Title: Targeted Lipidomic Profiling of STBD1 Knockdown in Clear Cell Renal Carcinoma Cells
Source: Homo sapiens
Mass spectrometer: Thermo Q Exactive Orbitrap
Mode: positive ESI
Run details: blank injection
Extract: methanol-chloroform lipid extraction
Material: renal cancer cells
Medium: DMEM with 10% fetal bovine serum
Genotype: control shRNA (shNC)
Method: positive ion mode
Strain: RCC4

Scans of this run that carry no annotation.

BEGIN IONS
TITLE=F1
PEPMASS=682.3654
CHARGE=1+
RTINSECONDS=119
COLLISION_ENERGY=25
637.3040 81
581.2426 100
525.1785 23
393.0834 7
END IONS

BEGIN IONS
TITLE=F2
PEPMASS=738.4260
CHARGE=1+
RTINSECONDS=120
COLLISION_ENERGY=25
483.1698 1
478.6772 1
429.4596 1
102.1283 100
85.1018 2
END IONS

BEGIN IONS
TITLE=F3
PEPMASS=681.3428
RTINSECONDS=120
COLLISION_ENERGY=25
651.7744 38
580.8662 100
463.7184 39
426.7474 34
205.1026 41
133.0864 36
113.1352 39
END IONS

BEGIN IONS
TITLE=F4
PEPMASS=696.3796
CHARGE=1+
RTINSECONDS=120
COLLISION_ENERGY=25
581.2485 100
372.1580 86
247.0307 67
239.7713 80
181.8913 86
164.0788 83
133.8512 69
113.0192 79
90.0317 81
END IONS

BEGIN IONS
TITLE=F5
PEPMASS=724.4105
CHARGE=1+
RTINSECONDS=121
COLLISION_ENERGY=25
634.9315 2
531.7994 1
472.8021 1
465.8751 1
395.2027 1
318.6856 1
276.2455 1
209.1240 1
161.9987 1
88.1127 100
END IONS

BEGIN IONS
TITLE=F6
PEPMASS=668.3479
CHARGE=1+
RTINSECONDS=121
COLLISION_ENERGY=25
637.3040 76
581.3345 5
581.2426 100
525.1792 23
393.0860 4
236.1236 4
195.7944 3
END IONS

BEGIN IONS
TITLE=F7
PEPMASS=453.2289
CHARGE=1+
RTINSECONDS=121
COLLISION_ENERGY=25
316.8707 6
176.7400 5
172.4567 4
102.1283 100
97.4837 13
78.5185 4
END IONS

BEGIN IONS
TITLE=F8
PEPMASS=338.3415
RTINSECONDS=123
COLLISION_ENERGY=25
338.3410 100
328.3127 16
321.3144 21
123.1172 15
109.1017 22
97.1017 36
95.0860 15
88.1127 52
83.0863 19
END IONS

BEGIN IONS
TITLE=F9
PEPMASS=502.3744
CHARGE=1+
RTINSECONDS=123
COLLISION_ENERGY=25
502.3754 100
476.3884 3
459.2454 4
443.2545 4
379.9859 4
311.6700 4
258.1638 4
228.2550 5
200.2010 65
88.1126 6
END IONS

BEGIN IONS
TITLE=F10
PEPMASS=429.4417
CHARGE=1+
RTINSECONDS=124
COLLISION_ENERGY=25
429.4418 40
256.2640 99
228.2325 76
214.7557 10
212.2383 15
200.2012 100
188.0943 9
172.9644 9
END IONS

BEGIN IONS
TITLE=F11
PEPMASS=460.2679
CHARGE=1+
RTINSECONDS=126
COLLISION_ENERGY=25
417.2354 41
198.9799 8
170.1491 9
135.0805 20
131.9119 8
119.0860 100
93.9836 12
END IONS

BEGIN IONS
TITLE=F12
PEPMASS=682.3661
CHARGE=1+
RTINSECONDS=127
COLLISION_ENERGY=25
637.3026 100
581.2424 96
576.6638 22
557.1959 23
397.2722 25
382.1519 24
195.1411 20
END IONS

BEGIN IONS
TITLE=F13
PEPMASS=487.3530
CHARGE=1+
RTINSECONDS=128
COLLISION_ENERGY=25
346.3327 100
161.9901 13
END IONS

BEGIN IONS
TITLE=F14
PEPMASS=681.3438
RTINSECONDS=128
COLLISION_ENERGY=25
649.2725 83
283.1296 92
217.2420 100
216.1978 98
161.0702 89
77.0442 93
END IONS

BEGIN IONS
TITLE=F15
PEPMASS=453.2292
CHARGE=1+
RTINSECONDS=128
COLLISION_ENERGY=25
431.2399 4
316.8690 10
136.0742 4
102.1283 100
94.0027 4
85.1015 4
75.9513 4
END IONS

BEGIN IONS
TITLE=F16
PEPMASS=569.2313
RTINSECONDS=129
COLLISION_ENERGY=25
569.2330 100
381.3289 17
366.8109 25
201.3260 20
155.5416 20
115.4477 16
97.4852 25
97.4799 30
END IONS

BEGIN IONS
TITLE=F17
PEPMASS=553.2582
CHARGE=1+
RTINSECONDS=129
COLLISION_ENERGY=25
553.2563 100
168.2110 4
96.0953 4
END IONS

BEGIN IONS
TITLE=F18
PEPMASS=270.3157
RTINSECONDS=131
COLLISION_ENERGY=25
270.3151 100
252.2047 48
242.2478 82
234.1936 20
163.9584 16
163.9438 14
89.0365 14
88.0765 45
END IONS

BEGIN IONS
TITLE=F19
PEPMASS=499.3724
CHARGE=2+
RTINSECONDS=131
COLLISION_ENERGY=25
580.8815 100
481.5572 38
220.4228 38
177.1126 34
170.1913 36
158.5093 35
139.0732 35
133.0860 93
127.3465 39
127.0966 36
104.7292 40
97.4819 54
94.2113 37
89.0602 94
88.7194 36
80.2266 35
END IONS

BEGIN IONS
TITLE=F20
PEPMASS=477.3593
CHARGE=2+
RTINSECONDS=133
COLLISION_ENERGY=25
509.3255 41
199.1260 39
177.1105 34
133.0861 80
132.4830 34
102.1282 79
97.4855 73
97.4796 77
89.0602 100
85.5732 34
END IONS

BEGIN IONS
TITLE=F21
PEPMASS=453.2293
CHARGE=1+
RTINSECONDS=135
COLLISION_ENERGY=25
317.8614 4
316.8694 4
243.1132 3
234.7317 3
149.0392 3
102.9012 3
102.1283 100
94.1016 3
END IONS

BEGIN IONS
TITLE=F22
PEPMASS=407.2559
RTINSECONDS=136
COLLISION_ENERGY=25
407.2554 45
361.3290 14
183.0420 16
165.0313 100
127.0159 78
END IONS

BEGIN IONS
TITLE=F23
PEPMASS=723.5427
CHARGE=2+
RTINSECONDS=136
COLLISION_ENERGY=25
963.5986 35
884.2423 40
759.4631 32
735.4724 30
627.7195 33
625.6425 34
295.7897 32
233.1737 39
178.9488 27
178.1807 32
175.1330 94
117.0912 100
115.0760 47
109.1141 25
108.0862 44
106.3460 30
102.9650 34
99.0808 48
97.4821 86
END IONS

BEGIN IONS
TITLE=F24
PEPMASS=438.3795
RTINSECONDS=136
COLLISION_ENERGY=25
361.0517 30
284.2946 28
266.2838 90
239.1488 51
133.0860 80
89.0604 100
END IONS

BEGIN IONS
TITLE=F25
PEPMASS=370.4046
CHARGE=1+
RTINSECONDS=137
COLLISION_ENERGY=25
370.4046 100
139.0832 1
132.9214 1
105.0051 1
END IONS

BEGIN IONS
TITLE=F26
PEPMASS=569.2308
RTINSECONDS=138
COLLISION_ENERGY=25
569.2302 100
464.3069 69
188.3534 59
169.0341 78
97.4807 84
END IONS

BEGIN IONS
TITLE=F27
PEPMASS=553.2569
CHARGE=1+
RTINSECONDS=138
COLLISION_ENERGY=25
553.2559 100
524.1583 9
523.7760 10
350.6792 9
278.7186 7
270.1064 8
265.1818 7
125.9152 7
118.0997 7
111.0398 7
END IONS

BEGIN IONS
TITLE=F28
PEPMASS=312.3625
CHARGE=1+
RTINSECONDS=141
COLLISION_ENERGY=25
312.3623 100
224.0094 2
95.0864 2
END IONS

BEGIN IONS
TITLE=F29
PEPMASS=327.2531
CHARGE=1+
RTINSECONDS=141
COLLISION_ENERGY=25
327.2517 100
310.3460 84
289.9284 46
182.0883 35
135.9838 32
127.1121 45
108.8597 38
99.0807 34
95.0863 57
89.0603 93
81.0707 51
END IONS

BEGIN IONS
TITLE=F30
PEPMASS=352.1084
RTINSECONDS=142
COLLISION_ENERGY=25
237.2793 9
102.1284 100
END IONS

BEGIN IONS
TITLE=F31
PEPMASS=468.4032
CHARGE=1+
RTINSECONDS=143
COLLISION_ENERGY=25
468.4012 100
363.3213 13
283.1755 18
177.1124 17
133.0859 15
113.0607 15
93.0745 16
89.0602 17
END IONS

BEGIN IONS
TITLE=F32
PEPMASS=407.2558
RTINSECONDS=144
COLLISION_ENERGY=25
407.2596 53
361.3277 45
186.1228 23
174.1503 20
165.0318 100
132.8761 20
128.9758 21
127.0158 88
END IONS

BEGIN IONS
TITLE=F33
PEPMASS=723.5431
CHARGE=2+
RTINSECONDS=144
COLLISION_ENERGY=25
360.9964 29
298.2343 26
258.1957 28
175.1327 49
117.0912 78
115.0762 30
110.4341 23
105.5121 22
99.0809 38
98.4496 24
97.4795 100
96.3456 26
END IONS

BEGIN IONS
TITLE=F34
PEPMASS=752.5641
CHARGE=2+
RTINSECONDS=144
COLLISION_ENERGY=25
631.7480 24
622.7767 25
420.0870 22
371.5171 22
259.4515 21
233.1754 27
186.9374 25
175.1332 72
117.0914 97
115.1835 24
115.0757 57
108.0863 28
101.0965 28
97.4828 100
87.0448 38
86.6000 30
END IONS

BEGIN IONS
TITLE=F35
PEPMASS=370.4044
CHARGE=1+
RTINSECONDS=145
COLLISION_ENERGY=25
370.4045 100
253.6612 1
141.5516 1
97.4836 3
END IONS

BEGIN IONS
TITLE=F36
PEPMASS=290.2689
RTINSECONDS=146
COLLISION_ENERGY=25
290.2684 100
242.2483 15
167.0825 5
162.0027 5
END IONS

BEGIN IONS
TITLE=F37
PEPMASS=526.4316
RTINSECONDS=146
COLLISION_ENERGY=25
396.7477 25
327.2046 29
247.8867 28
185.0777 48
184.0732 100
177.1109 28
151.1955 26
133.0860 56
114.0907 27
104.1075 62
89.0603 98
END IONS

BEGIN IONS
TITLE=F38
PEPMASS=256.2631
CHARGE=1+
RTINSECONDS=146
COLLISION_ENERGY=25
256.2635 100
218.2704 4
192.0895 4
183.9364 4
END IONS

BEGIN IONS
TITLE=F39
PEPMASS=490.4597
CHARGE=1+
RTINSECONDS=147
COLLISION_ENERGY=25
490.4595 100
377.3389 8
367.8040 2
351.3676 2
351.3231 32
315.1821 2
306.1757 2
140.1434 10
END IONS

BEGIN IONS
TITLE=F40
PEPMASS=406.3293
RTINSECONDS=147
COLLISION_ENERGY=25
406.3286 74
375.0364 8
360.3236 100
195.8086 8
183.8321 8
114.9518 7
END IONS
